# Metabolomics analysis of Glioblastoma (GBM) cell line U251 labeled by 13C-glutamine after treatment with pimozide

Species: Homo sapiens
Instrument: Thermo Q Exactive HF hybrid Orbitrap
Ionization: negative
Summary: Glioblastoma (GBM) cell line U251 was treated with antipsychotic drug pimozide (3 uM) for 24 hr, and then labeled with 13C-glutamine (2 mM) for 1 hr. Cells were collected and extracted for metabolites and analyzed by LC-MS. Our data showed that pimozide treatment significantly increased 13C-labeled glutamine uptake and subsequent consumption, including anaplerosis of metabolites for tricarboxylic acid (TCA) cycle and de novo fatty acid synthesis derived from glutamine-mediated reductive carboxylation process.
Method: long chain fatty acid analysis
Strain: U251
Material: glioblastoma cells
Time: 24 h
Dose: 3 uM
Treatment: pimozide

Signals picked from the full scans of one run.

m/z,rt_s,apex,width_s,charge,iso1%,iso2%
343.213,429,7.9e4,7,-,-,-
434.180,430,1.2e5,7,-,-,-
485.091,430,1.1e5,7,-,-,-
274.096,430,1.6e5,8,-,-,-
422.146,430,1.4e5,7,-,-,-
544.104,430,1.7e5,8,-,-,-
237.150,430,1.4e5,8,-,-,-
325.202,430,8.4e4,7,-,-,-
448.162,430,1.1e5,7,1,30,-
423.140,430,2.0e5,7,1,26,-
549.794,430,1.7e5,3,2,59,-
478.758,430,8.8e4,3,-,-,-
448.195,430,1.3e5,7,-,-,-
437.024,430,1.2e5,117,-,-,-
236.971,430,1.0e5,180,-,-,-
558.121,431,1.9e5,8,-,-,-
623.118,431,1.5e5,4,-,-,-
220.961,431,1.0e5,181,-,-,-
223.134,431,3.4e5,8,-,-,-
323.151,432,2.3e5,8,1,19,-
467.229,433,1.1e5,4,-,-,-
281.143,434,1.7e5,3,1,15,-
431.099,435,3.2e5,5,1,27,7
209.155,435,1.3e5,7,-,-,-
353.049,435,2.7e5,6,1,20,-
526.362,436,2.2e5,3,1,29,7
375.166,436,1.1e5,9,-,-,-
613.395,437,1.7e5,3,1,38,-
389.182,437,1.0e5,9,-,-,-
443.096,437,8.0e4,5,1,29,-
181.124,438,9.8e4,5,-,-,-
271.155,438,7.7e4,11,-,-,-
540.377,439,1.6e5,3,1,32,-
429.081,439,1.1e5,4,-,-,-
374.292,439,1.9e5,6,-,-,-
360.276,439,1.7e5,6,-,-,-
279.127,441,8.2e4,4,-,-,-
515.226,442,2.2e5,3,-,-,-
440.206,442,2.6e5,4,1,25,-
307.156,443,3.6e5,9,1,20,-
356.171,444,9.7e4,5,-,-,-
329.154,444,8.1e4,4,-,-,-
295.182,444,2.5e5,5,-,-,-
298.175,444,1.1e5,9,-,-,-
588.362,444,7.8e4,3,-,-,-
310.175,445,1.0e5,6,-,-,-
375.181,445,1.3e5,4,-,-,-
361.164,445,2.5e5,5,-,-,-
393.101,445,1.0e5,5,-,-,-
297.171,445,5.9e5,9,-,-,-
236.106,445,4.9e5,5,1,15,-
221.155,445,3.6e5,5,-,-,-
587.359,445,2.1e5,3,-,-,-
194.083,445,1.1e5,7,-,-,-
220.147,445,9.0e4,4,-,-,-
282.208,445,1.6e5,4,-,-,-
554.367,445,9.9e4,3,1,31,-
484.268,446,5.0e5,3,1,26,8
668.430,446,5.0e5,3,1,46,-
498.284,446,4.4e5,3,1,26,-
300.992,446,9.7e4,168,-,-,-
213.150,446,5.2e5,6,1,13,-
299.187,446,1.5e5,36,-,-,-
256.986,446,8.2e4,71,-,-,-
658.364,447,1.9e5,3,-,-,-
279.160,447,1.0e5,8,-,-,-
549.104,448,2.6e5,3,1,32,-
215.129,448,1.4e5,7,-,-,-
404.302,448,2.8e5,4,1,26,-
455.014,448,1.2e5,178,-,-,-
188.972,448,9.3e4,106,-,-,-
418.318,448,2.5e5,4,1,29,-
570.389,449,1.3e5,3,-,-,-
354.088,450,1.4e5,5,-,-,-
284.053,450,4.2e5,4,1,13,-
269.122,450,5.0e5,4,1,15,-
329.197,451,8.5e4,6,-,-,-
636.375,451,2.3e5,3,1,32,-
361.011,451,8.2e4,174,-,-,-
332.999,451,7.7e4,205,-,-,-
305.004,451,1.2e5,142,-,-,-
644.377,451,8.5e4,4,-,-,-
556.327,452,3.2e5,3,1,28,-
570.342,452,2.9e5,3,1,31,-
418.255,452,1.7e5,8,-,-,-
241.145,452,1.7e5,7,-,-,-
356.997,452,1.1e5,113,-,-,-
353.005,452,7.9e4,156,-,-,-
363.009,452,7.6e4,10,-,-,-
432.175,452,1.4e5,8,1,27,-
749.502,452,1.4e5,5,1,47,-
490.187,452,8.2e4,9,-,-,-
462.262,452,8.2e4,9,-,-,-
464.277,452,4.7e5,9,1,30,4
785.477,452,2.8e5,9,1,56,46
412.218,452,2.5e5,5,-,-,-
593.131,452,2.1e5,3,1,33,-
488.238,452,1.9e5,11,-,-,-
325.011,452,8.9e4,113,-,-,-
431.172,452,5.5e5,7,-,-,-
